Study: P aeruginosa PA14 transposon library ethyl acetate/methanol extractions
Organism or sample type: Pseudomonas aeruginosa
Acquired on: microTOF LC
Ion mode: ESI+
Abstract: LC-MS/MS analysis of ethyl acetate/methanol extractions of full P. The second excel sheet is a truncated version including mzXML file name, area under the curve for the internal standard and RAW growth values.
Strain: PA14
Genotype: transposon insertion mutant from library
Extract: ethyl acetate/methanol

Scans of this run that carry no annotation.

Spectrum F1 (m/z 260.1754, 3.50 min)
strong (>30%): 186.088 175.065
medium (5-30%): 198.091 188.071 184.071 176.066 172.075 162.057 159.071 148.074 147.067 146.059 130.067 104.054

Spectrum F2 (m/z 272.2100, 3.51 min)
strong (>30%): 270.182 185.083 184.078 172.076 159.071
medium (5-30%): 211.095 198.096 186.097 173.077 160.075 158.062 123.111 122.053 85.063

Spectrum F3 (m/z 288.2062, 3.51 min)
strong (>30%): 286.177 270.188 159.067
medium (5-30%): 271.186 209.127 202.108 198.092 188.981 186.087 184.075 175.061 158.056 118.065 78.042

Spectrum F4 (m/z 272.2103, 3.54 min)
strong (>30%): 270.187 185.083 184.078 172.077 159.070
medium (5-30%): 255.944 228.170 186.082 183.061 175.076 160.071 146.057 143.091 84.078

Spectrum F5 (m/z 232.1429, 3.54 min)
strong (>30%): 230.158 175.063
medium (5-30%): 221.063 176.075 173.094 172.080 160.075 159.068 157.032 148.066 147.068 146.089 132.088 130.067

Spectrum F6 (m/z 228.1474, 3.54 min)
strong (>30%): 159.068
medium (5-30%): 228.147 226.066 216.087 208.059 201.058 185.081 179.073 178.025 172.072
weak (<5%): 184.101

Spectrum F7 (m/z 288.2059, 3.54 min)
strong (>30%): 288.207 286.185 270.187 184.077 159.069
medium (5-30%): 224.106 202.089 198.089 186.092 176.058 175.070 172.083 160.074 158.064

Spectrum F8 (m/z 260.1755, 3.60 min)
strong (>30%): 175.064
medium (5-30%): 189.080 188.071 186.088 176.066 172.075 159.070 158.062 147.067 146.060
weak (<5%): 258.182 198.088 190.086 174.059

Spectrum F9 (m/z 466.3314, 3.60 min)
strong (>30%): 412.282 337.251 319.244 227.146 213.169 158.084
medium (5-30%): 413.286 293.233 239.187 225.168 223.152 199.153 185.130 135.114

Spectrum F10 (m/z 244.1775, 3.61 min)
strong (>30%): 175.067 159.070
medium (5-30%): 191.054 188.070 184.080 174.066 173.077 172.078 169.141 168.082 161.091 145.056 118.044 117.063

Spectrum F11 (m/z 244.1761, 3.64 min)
strong (>30%): 244.173 159.070
medium (5-30%): 188.070 186.060 184.080 175.063 172.074 160.075 158.063
weak (<5%): 187.095 185.080 174.058 173.082 146.063

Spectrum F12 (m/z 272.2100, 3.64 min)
strong (>30%): 270.189 184.076 172.075 159.068
medium (5-30%): 230.147 229.143 228.140 186.092 185.088 175.067 173.089 162.055 160.070 130.062

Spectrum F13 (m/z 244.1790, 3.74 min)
strong (>30%): 172.075 159.068
medium (5-30%): 242.150 188.074 186.076 185.083 184.073 175.067 173.083 170.063 162.063 160.074 120.047
weak (<5%): 130.071

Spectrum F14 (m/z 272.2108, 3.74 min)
strong (>30%): 270.189 185.084 184.079 159.069
medium (5-30%): 270.093 188.075 187.983 186.092 175.067 173.083 172.077 168.080 158.064 123.125

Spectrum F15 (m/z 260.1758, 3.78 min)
strong (>30%): 175.064 172.075 159.071
medium (5-30%): 242.157 189.080 188.073 186.091 176.069 162.057 160.075 158.060 147.073 146.061 144.045

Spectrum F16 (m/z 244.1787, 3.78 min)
strong (>30%): 184.084 172.077 159.068
medium (5-30%): 242.154 229.181 213.071 199.119 186.098 175.062 173.086 160.072 159.153 158.060 94.109

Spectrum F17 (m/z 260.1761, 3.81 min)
strong (>30%): 186.091 175.064 159.070
medium (5-30%): 188.071 184.078 176.070 173.078 172.076 162.055 160.071 158.062 147.067 146.062 130.069

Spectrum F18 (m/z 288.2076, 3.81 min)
strong (>30%): 270.185
medium (5-30%): 286.179 271.188 198.092 186.087 185.085 184.078 175.065 172.076 160.075 159.068 158.062 146.063
weak (<5%): 199.099

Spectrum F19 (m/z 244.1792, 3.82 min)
strong (>30%): 159.069
medium (5-30%): 242.159 213.088 186.067 185.090 184.079 175.067 173.081 172.076 160.071 154.074 146.062 144.045 131.071

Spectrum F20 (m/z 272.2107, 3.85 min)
strong (>30%): 270.186 184.078 159.068
medium (5-30%): 186.090 185.083 178.048 175.065 173.082 172.076 168.082 160.073
weak (<5%): 197.970 169.083 162.047

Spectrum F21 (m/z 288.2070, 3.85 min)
strong (>30%): 286.179 270.184 184.077 175.063 172.080 160.071 159.068 146.059
medium (5-30%): 198.090 188.088 186.091 185.081 183.072 162.055

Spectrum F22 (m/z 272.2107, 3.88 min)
strong (>30%): 270.188 184.077 172.075 159.068
medium (5-30%): 198.089 186.094 185.085 173.078 160.078
weak (<5%): 199.109 175.065 168.093 162.055 158.059

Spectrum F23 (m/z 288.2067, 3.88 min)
strong (>30%): 286.181 216.096 201.086 198.090 186.089 184.077 175.062 172.076 162.059 160.074 159.066 147.070 146.061
medium (5-30%): 188.076

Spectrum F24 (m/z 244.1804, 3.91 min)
strong (>30%): 172.077 159.070
medium (5-30%): 173.079 160.071 130.067
weak (<5%): 186.065 185.080 184.076 158.060

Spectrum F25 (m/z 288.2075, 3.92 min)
strong (>30%): 286.188 198.094 186.086 184.075 175.064 174.063 172.077 159.068 116.051
medium (5-30%): 226.123 202.086 199.106 188.070 146.056

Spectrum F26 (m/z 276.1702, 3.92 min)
strong (>30%): 274.186 175.063
medium (5-30%): 273.201 260.121 200.110 189.077 188.069 176.066 172.072 162.053 161.082 160.071 159.075 130.066

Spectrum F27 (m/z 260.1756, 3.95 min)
strong (>30%): 175.064 159.069
medium (5-30%): 188.071 186.090 176.068 172.076 162.054 147.069 146.060 130.065
weak (<5%): 189.077 160.071 158.060 148.074

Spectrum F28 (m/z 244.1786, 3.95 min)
strong (>30%): 159.068
medium (5-30%): 186.055 175.061 173.080 172.079 160.076 130.067
weak (<5%): 202.162 201.076 200.065 197.056 188.070 184.071 131.071

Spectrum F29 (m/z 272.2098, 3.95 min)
strong (>30%): 270.187 184.077 172.076 159.068
medium (5-30%): 212.105 198.091 186.085 185.086 175.065 168.085 160.071 158.057 145.046
weak (<5%): 173.078

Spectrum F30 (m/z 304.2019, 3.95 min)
strong (>30%): 286.182
medium (5-30%): 287.183 202.089 199.097 198.098 186.060 184.075 176.074 175.062 172.076 160.073 159.070 158.060 146.058

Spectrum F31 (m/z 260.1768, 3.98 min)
strong (>30%): 186.092 175.064 162.057 159.070
medium (5-30%): 189.080 188.072 187.094 176.069 173.085 172.077 160.072 158.062 147.070 146.061

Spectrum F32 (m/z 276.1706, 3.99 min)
strong (>30%): 274.189 175.063
medium (5-30%): 273.205 203.087 202.102 189.074 188.073 178.050 176.069 162.055 147.081 146.064 132.051 118.072

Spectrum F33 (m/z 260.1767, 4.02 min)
strong (>30%): 186.093 175.066 159.070 147.069
medium (5-30%): 189.077 188.073 187.095 176.069 172.078 162.057 160.072 158.062 146.061 144.048

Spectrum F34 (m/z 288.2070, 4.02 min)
strong (>30%): 286.184 198.096 175.066 160.075 159.068 146.059
medium (5-30%): 199.101 189.077 188.070 185.080 184.080 176.069 172.077 158.055

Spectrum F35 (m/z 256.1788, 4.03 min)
strong (>30%): 186.059 184.080 175.063 172.078 159.069 147.068
medium (5-30%): 201.075 200.068 197.074 188.070 187.072 174.057 162.055 105.051

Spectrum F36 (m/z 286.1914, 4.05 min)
strong (>30%): 198.093 184.074 175.065 162.056 159.069 146.057
medium (5-30%): 226.124 212.102 188.076 186.077 174.053 172.078 160.080 158.064

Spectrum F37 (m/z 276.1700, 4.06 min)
strong (>30%): 274.181 175.064
medium (5-30%): 273.204 202.086 188.070 185.076 178.054 176.073 174.057 162.055 160.076 147.065 146.061 130.067

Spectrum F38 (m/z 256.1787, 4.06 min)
strong (>30%): 256.178 186.057 175.062 159.071 130.067
medium (5-30%): 202.086 200.070 188.067 187.066 185.083 174.054 173.072 172.074 167.051

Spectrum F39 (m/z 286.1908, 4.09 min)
strong (>30%): 226.123 198.094 186.063 184.077 175.064 172.078 162.058 159.069 146.060 130.066
medium (5-30%): 199.095 185.080 176.066 174.052

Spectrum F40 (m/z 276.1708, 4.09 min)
strong (>30%): 274.182 273.202 188.073 175.064
medium (5-30%): 242.155 202.089 178.053 176.071 174.057 160.067 159.070 147.071 146.064 141.024

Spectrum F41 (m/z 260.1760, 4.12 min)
strong (>30%): 175.065 147.069
medium (5-30%): 189.079 188.073 186.058 176.068 146.060
weak (<5%): 162.056 159.070 148.072 130.067

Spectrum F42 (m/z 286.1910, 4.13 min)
strong (>30%): 198.093 184.078 175.063 159.068 158.065
medium (5-30%): 202.090 199.093 188.074 185.080 173.079 172.078 162.057 147.065 130.066

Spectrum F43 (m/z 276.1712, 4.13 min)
strong (>30%): 274.180 176.067 175.063
medium (5-30%): 273.205 203.087 202.086 189.079 188.074 186.087 162.055 160.065 159.069 147.071 146.061

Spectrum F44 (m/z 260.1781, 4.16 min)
strong (>30%): 175.066
medium (5-30%): 189.078 188.072 176.069 147.070 146.062
weak (<5%): 162.056 148.072

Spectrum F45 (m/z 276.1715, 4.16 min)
strong (>30%): 274.184 175.064
medium (5-30%): 273.202 214.096 202.087 192.069 188.075 186.092 176.069 172.079 159.069 148.066 147.073
weak (<5%): 177.044

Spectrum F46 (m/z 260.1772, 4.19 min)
strong (>30%): 175.066
medium (5-30%): 189.078 188.073 186.058 176.068 147.069 146.061
weak (<5%): 258.183 202.089 174.059 162.054 159.070 148.073

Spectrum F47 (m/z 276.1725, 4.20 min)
strong (>30%): 274.183 175.067
medium (5-30%): 273.203 230.117 202.085 188.072 186.088 176.064 174.055 160.071 159.067 147.066 146.064
weak (<5%): 172.076

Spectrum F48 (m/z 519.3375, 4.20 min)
strong (>30%): 260.167
medium (5-30%): 261.170 258.181
weak (<5%): 401.672 293.172 262.158 222.021 183.069 175.061 159.799 135.116

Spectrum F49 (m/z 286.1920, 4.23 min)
strong (>30%): 198.090 184.076 183.070 162.057 159.069
medium (5-30%): 226.125 200.076 188.074 186.062 175.066 174.058 172.076 158.064 146.065

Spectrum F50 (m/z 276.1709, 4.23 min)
strong (>30%): 274.184 175.065
medium (5-30%): 273.206 202.091 188.075 176.071 172.078 159.069 147.068 146.062
weak (<5%): 191.054 160.074 158.066 132.044

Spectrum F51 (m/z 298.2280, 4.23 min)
strong (>30%): 172.075 159.067
medium (5-30%): 296.196 241.144 235.203 198.095 196.073 186.083 184.079 183.069 162.055 160.065 144.038 105.025

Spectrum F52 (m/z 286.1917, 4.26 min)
strong (>30%): 198.092 184.075 175.065 172.077 162.057 160.075 159.070
medium (5-30%): 284.208 212.106 199.099 185.081 183.070 174.055 158.060

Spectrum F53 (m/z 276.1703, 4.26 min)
strong (>30%): 274.184 175.064
medium (5-30%): 273.205 202.088 188.071 176.069 160.072 159.069 147.067 146.061
weak (<5%): 216.103 186.087 173.081 172.075

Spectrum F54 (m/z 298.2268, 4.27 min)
strong (>30%): 198.083 175.064 172.078 159.071
medium (5-30%): 296.208 226.123 224.115 215.095 210.095 183.061 178.017 162.063 160.072 145.057

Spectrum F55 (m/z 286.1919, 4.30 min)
strong (>30%): 198.093 184.077 175.066 172.077 162.057 159.069
medium (5-30%): 284.200 212.101 199.095 188.073 186.063 183.068 176.070 160.075

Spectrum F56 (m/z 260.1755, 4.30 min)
strong (>30%): 258.153 186.057 175.064
medium (5-30%): 202.090 200.074 189.082 188.072 187.058 176.069 174.055 147.069 146.062
weak (<5%): 201.081 192.069

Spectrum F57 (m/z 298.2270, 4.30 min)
strong (>30%): 184.071 172.076 159.070
medium (5-30%): 296.206 240.185 210.093 198.096 197.083 186.092 168.074 160.079 158.088 146.057 145.054

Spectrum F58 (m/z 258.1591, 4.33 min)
strong (>30%): 186.057 175.063
medium (5-30%): 202.086 201.083 200.073 188.071 187.062 176.063 174.062 147.070 146.060
weak (<5%): 196.082 189.081 184.074

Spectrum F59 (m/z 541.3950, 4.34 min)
strong (>30%): 272.203 270.188
medium (5-30%): 286.179 273.209 271.191
weak (<5%): 437.183 426.271 424.982 288.197 185.084 172.072 169.009 142.999 93.067

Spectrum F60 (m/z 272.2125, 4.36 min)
strong (>30%): 270.189 185.084 184.078 172.078 159.071
medium (5-30%): 186.092 173.084 168.084 160.074
weak (<5%): 199.099 198.093 175.065 158.062

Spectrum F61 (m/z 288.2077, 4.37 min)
strong (>30%): 286.184 186.086 184.078 175.064 172.076 159.070
medium (5-30%): 198.092 188.073 185.082 183.069 162.057 160.073 158.060 146.059

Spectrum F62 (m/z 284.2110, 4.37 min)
strong (>30%): 198.094 186.065 185.082 184.075 172.079 159.071
medium (5-30%): 268.171 212.106 188.072 183.070 176.073 175.065 162.055 158.061

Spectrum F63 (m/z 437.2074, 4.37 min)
strong (>30%): 392.149 348.027 338.134 333.241 314.048 306.939 303.127 212.003 184.149 177.057

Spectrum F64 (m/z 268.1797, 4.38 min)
strong (>30%): 185.086 184.078 159.069
medium (5-30%): 198.094 186.092 172.076 168.082
weak (<5%): 199.103 183.070 173.084 160.080 158.063

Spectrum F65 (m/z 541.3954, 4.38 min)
strong (>30%): 272.200 270.186
medium (5-30%): 273.216 271.195
weak (<5%): 509.949 432.213 424.496 305.812 289.050 288.227 286.175 271.058 209.090 185.093

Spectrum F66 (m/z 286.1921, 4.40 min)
strong (>30%): 198.093 186.086 184.077 175.064 172.077 162.058 159.069
medium (5-30%): 284.202 212.106 199.098 188.072 185.083 160.075 158.061

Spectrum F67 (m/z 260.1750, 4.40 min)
strong (>30%): 186.058 175.064
medium (5-30%): 258.149 189.113 188.070 187.056 176.067 147.071 146.062 119.078 109.047
weak (<5%): 174.063 131.064 118.058

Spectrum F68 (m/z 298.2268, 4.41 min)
strong (>30%): 172.077 159.068
medium (5-30%): 296.212 226.123 224.106 210.092 202.095 199.100 198.092 186.086 175.065 173.086 160.073 158.062

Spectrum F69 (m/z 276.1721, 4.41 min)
strong (>30%): 274.185 175.064
medium (5-30%): 273.204 188.074 176.066 160.073 159.067 147.072
weak (<5%): 146.063

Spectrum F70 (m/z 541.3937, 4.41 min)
strong (>30%): 272.205 270.187
medium (5-30%): 288.193 286.177 273.208 271.194 185.087
weak (<5%): 437.197 312.232 253.137 247.250 184.089 172.090 159.071

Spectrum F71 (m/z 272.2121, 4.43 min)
strong (>30%): 270.189 185.085 184.078 172.077 159.070
medium (5-30%): 186.090 175.065 173.082 168.084 160.073
weak (<5%): 198.094 188.074 158.061 147.070

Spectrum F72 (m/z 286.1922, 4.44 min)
strong (>30%): 198.092 186.087 184.078 175.064 172.078 159.069
medium (5-30%): 226.125 212.109 188.072 185.084 183.071 162.057 160.076 158.062

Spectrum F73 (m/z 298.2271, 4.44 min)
strong (>30%): 172.076 159.069
medium (5-30%): 296.201 212.103 202.082 200.101 198.091 196.082 186.092 184.075 175.064 173.080 160.074 158.067

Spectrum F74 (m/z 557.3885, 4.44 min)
strong (>30%): 288.199 286.182 272.203 270.185
medium (5-30%): 361.375 289.205 285.209 284.199 275.075 274.191 273.209 271.191 217.123 172.080

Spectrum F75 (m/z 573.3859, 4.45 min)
strong (>30%): 286.182
medium (5-30%): 451.126 300.204 299.223 298.235 288.201 287.184 276.161 272.203 270.188 213.099 199.092 173.077 162.055

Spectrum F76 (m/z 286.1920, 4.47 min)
strong (>30%): 284.200 198.092 186.084 184.077 175.064 172.076 159.069
medium (5-30%): 226.123 199.095 185.083 183.071 162.057 158.061 146.060

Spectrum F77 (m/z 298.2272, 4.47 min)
strong (>30%): 173.082 172.077 159.071
medium (5-30%): 296.206 210.095 200.110 198.093 186.093 185.090 184.075 183.067 174.088 160.074 158.058

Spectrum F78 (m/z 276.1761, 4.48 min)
strong (>30%): 274.187 273.207 175.065
medium (5-30%): 189.077 188.073 176.065 160.072 159.068 147.066 146.060
weak (<5%): 172.078 161.078

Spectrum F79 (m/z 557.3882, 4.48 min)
strong (>30%): 289.200 288.196 286.188 284.202 272.203 271.190 270.188
medium (5-30%): 364.191 321.204 289.321 287.191 285.207 198.095 183.113

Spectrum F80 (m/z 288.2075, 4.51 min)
strong (>30%): 286.184 175.065 159.070
medium (5-30%): 270.186 188.074 186.080 184.081 176.070 172.075 162.056 160.078 158.059 147.072 146.062

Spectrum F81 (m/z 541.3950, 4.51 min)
strong (>30%): 272.203 270.187
medium (5-30%): 273.205 271.189
weak (<5%): 185.086

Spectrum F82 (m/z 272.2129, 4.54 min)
strong (>30%): 270.189 172.078 159.071
medium (5-30%): 186.090 185.085 184.078 173.084 160.074 158.062
weak (<5%): 175.065 168.084 146.063 130.067

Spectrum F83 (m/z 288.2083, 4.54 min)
strong (>30%): 186.090 175.064 162.057 159.070
medium (5-30%): 286.184 189.079 188.072 176.070 173.081 172.076 160.072 158.064 147.070 146.060

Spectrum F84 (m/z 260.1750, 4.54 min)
strong (>30%): 186.056 176.071 175.066
medium (5-30%): 258.146 189.077 188.071 174.051 162.055 158.056 147.067 146.062 120.950 118.065 95.082

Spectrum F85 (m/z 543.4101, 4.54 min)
strong (>30%): 272.202
medium (5-30%): 288.193 274.212 273.207 271.190 270.185
weak (<5%): 507.476 290.211 289.210 286.218 261.120 258.162 255.257 159.067

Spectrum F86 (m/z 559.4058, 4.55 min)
strong (>30%): 288.198 272.204
medium (5-30%): 289.195 273.208 270.188
weak (<5%): 337.092 299.211 298.239 286.229 271.195 211.076 184.080 144.980 129.000

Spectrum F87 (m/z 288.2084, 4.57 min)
strong (>30%): 186.090 175.065 162.057 159.070
medium (5-30%): 286.187 270.187 188.074 176.069 173.082 172.077 160.072 158.061 147.069 146.062

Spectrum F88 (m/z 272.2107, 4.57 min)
strong (>30%): 270.186 186.064 184.076 172.076 159.070
medium (5-30%): 202.087 188.067 185.083 175.065 173.080 168.085 161.075 160.076 147.064

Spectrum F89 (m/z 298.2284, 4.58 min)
strong (>30%): 172.078 159.069
medium (5-30%): 296.204 212.108 210.094 198.094 196.073 186.091 185.079 184.075 173.082 160.072
weak (<5%): 158.059 145.053

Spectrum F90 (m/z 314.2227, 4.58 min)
strong (>30%): 198.090 188.070 184.076 175.066 172.081 159.069
medium (5-30%): 224.106 216.104 185.082 176.071 174.058 158.061 146.058 130.067

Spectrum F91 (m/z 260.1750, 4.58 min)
strong (>30%): 186.058 176.064 175.065 147.071 146.062
medium (5-30%): 258.154 189.083 188.074 187.050 184.071 174.068 160.066 158.072 154.938
